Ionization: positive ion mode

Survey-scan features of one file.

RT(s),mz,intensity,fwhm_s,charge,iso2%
94,753.475,6.5e5,4,-,-
95,763.603,5.1e6,9,1,-
95,786.668,1.4e6,9,-,-
95,773.588,7.9e5,9,-,-
95,758.220,7.9e5,9,-,-
95,777.533,6.9e5,9,-,-
95,759.388,6.8e5,8,-,-
95,784.521,6.6e5,6,-,-
95,756.325,5.7e5,5,-,-
95,781.458,4.7e5,9,-,-
95,762.557,1.5e6,9,-,-
95,786.414,1.3e6,9,-,-
95,783.644,1.3e6,9,1,-
95,782.283,1.0e6,9,-,-
95,768.705,9.1e5,9,-,-
95,771.572,6.8e5,9,-,-
96,765.576,3.6e6,9,-,-
96,794.499,1.5e6,9,-,-
96,768.442,1.1e6,9,-,-
96,794.281,8.5e5,9,-,-
97,781.554,1.0e7,9,-,-
97,797.528,9.0e5,9,-,-
97,761.391,8.5e5,9,-,-
97,789.678,5.9e5,9,-,-
97,752.661,5.2e5,9,-,-
98,781.620,1.5e6,9,-,-
98,768.543,8.6e5,9,-,-
98,766.690,7.7e5,9,-,-
98,762.599,1.1e7,9,-,-
98,779.591,2.5e6,9,1,-
98,789.616,2.1e6,9,-,-
98,774.239,2.0e6,9,-,-
98,787.419,1.9e6,9,-,-
98,795.644,1.2e6,9,-,-
98,767.481,1.1e6,9,-,-
98,799.307,9.7e5,9,-,-
98,780.705,7.8e5,9,-,-
98,787.458,5.3e5,9,-,-
99,786.599,3.7e7,9,-,-
99,759.572,9.3e6,9,-,-
99,791.343,9.2e6,9,1,-
99,785.586,6.7e6,9,-,-
99,773.661,4.2e6,9,1,-
99,774.221,2.6e6,9,-,-
99,767.438,1.9e6,9,-,-
99,763.311,1.7e6,9,-,-
99,757.628,1.7e6,9,1,-
99,754.591,1.6e6,9,-,-
99,772.582,1.2e6,9,-,-
99,754.535,1.1e6,9,1,-
99,798.665,1.1e6,9,-,-
99,773.305,8.5e5,9,-,-
99,759.222,5.7e5,8,-,-
100,764.572,7.0e6,9,-,-
100,774.393,1.7e6,9,-,-
100,765.483,1.2e6,9,-,-
100,778.535,1.1e6,9,-,-
100,783.514,1.0e6,9,-,-
100,795.570,7.5e5,8,-,-
100,782.720,6.7e5,9,-,-
100,751.555,5.7e5,6,-,-
100,798.304,8.0e6,9,-,-
100,771.646,3.6e6,9,1,-
100,761.587,3.2e6,9,-,-
100,757.555,2.7e6,9,-,-
100,759.469,1.3e6,9,-,-
100,794.721,9.2e5,9,-,-
101,784.582,1.5e7,9,-,-
101,787.672,4.2e6,9,1,-
101,796.523,2.3e6,9,-,-
101,784.240,2.2e6,9,-,-
101,796.735,8.0e5,9,-,-
101,769.592,7.1e5,9,-,-
101,767.533,6.6e5,6,-,-
101,795.505,5.6e5,9,-,-
106,805.708,2.0e5,8,-,-
107,808.518,5.3e5,9,-,-
107,817.885,2.0e5,6,-,-
108,825.634,2.5e5,9,-,-
108,847.559,1.7e5,5,-,-
108,813.556,1.6e5,6,-,-
109,816.594,1.9e5,6,-,-
110,841.773,2.2e5,9,-,-
110,838.565,2.5e5,6,-,-
110,826.629,2.0e5,4,-,-
118,879.680,4.1e5,8,-,-
118,864.468,3.0e5,4,-,-
119,888.465,4.3e5,4,-,-
120,868.442,2.4e5,4,-,-
121,857.518,4.2e5,6,-,-
121,872.466,3.3e5,5,-,-
124,910.482,8.6e4,4,-,-
125,913.494,1.3e5,6,-,-
125,912.559,8.3e4,8,-,-
127,923.796,2.2e5,6,-,-
127,942.407,8.3e4,6,-,-
128,946.863,1.9e5,8,-,-
128,906.556,1.7e5,9,-,-
128,915.446,1.3e5,7,-,-
130,935.708,2.6e5,3,-,-
130,929.500,1.8e5,6,-,-
130,948.403,1.1e5,9,-,-
131,939.707,4.1e5,3,-,-
135,992.453,1.1e6,9,1,-
135,978.426,2.1e5,8,1,-
135,981.342,9.7e4,9,-,-
136,981.662,1.9e5,9,-,-
137,989.917,1.1e5,5,-,-
138,971.712,1.9e5,6,-,-
138,992.395,3.2e5,9,-,-
138,964.376,1.9e5,9,-,-
138,992.948,1.4e5,8,-,-
138,984.983,8.7e4,6,-,-
139,993.813,8.8e4,6,-,-
140,977.670,7.6e4,9,-,-
140,955.429,3.2e5,9,-,-
140,993.786,1.4e5,8,-,-
143,1003.798,1.0e5,9,-,-
143,1035.756,8.0e4,7,-,-
143,1004.957,7.7e4,9,-,-
144,1011.867,9.0e4,9,-,-
144,1025.333,8.0e4,9,-,-
145,1017.833,1.1e5,9,-,-
145,1021.607,9.3e4,4,-,-
145,1008.665,8.1e4,9,-,-
145,1017.404,1.1e5,7,-,-
145,1024.643,1.1e5,9,1,-
145,1015.851,9.0e4,9,-,-
146,1022.424,8.0e4,9,-,-
147,1028.597,1.7e5,9,-,-
147,1015.569,1.3e5,9,-,-
147,1011.539,1.1e5,9,1,-
147,1019.901,1.0e5,8,-,-
147,1011.755,8.6e4,8,-,-
147,1045.670,8.6e4,9,-,-
147,1043.884,7.5e4,9,-,-
147,1032.363,1.2e5,5,-,-
147,1021.420,7.6e4,6,-,-
147,1019.347,7.3e4,9,1,-
148,1007.660,2.1e5,9,-,-
148,1024.933,1.1e5,5,-,-
148,1027.330,8.9e4,9,-,-
148,1011.379,8.9e4,9,-,-
148,1035.645,8.9e4,9,-,-
149,1003.714,1.1e5,8,-,-
149,1011.929,1.0e5,7,1,-
149,1020.744,9.1e4,9,-,-
149,1015.535,8.4e4,7,-,-
149,1037.397,8.4e4,9,-,-
149,1017.605,8.1e4,8,-,-
149,1047.491,7.7e4,8,-,-
150,1003.436,1.3e5,4,-,-
150,1038.510,9.5e4,9,-,-
150,1002.588,8.8e4,9,-,-
150,1015.396,1.5e5,9,-,-
150,1013.444,1.0e5,5,-,-
150,1009.852,8.6e4,9,-,-
150,1024.338,8.5e4,6,-,-
150,1026.549,8.1e4,9,-,-
151,1023.641,1.2e5,4,-,-
151,1009.534,1.0e5,9,-,-
151,1048.645,9.1e4,9,-,-
153,1073.716,1.8e5,9,-,-
153,1084.548,9.2e4,9,-,-
154,1064.700,9.7e4,9,-,-
154,1068.435,9.0e4,9,-,-
154,1092.344,8.9e4,9,-,-
155,1050.942,1.1e5,9,-,-
155,1075.520,9.3e4,9,-,-
155,1056.295,1.7e5,9,-,-
155,1077.903,9.2e4,9,-,-
155,1051.370,7.6e4,9,-,-
156,1082.633,1.1e5,9,-,-
156,1086.750,1.1e5,9,-,-
156,1053.904,7.5e4,6,1,-
157,1061.392,1.1e5,9,-,-
157,1052.760,1.0e5,9,-,-
157,1094.347,1.0e5,5,-,-
157,1068.343,8.2e4,9,1,-
157,1077.976,7.5e4,9,1,-
157,1073.470,1.3e5,9,-,-
158,1073.352,1.4e5,9,-,-
158,1078.723,1.1e5,9,-,-
158,1065.906,9.2e4,9,-,-
158,1058.775,8.1e4,6,-,-
158,1088.817,7.8e4,9,1,-
159,1054.759,1.4e5,9,-,-
159,1070.759,1.0e5,9,-,-
159,1053.755,9.7e4,9,-,-
160,1096.354,1.1e5,9,-,-
160,1081.801,8.3e4,9,1,-
160,1063.806,1.1e5,9,1,-
160,1062.809,8.2e4,7,-,-
160,1076.898,7.9e4,9,-,-
161,1056.387,2.1e5,9,-,-
161,1094.356,9.3e4,7,1,-
161,1091.848,8.7e4,9,1,-
163,1147.923,8.4e4,2,-,-
163,1141.586,8.2e4,9,-,-
164,1121.845,9.8e4,4,-,-
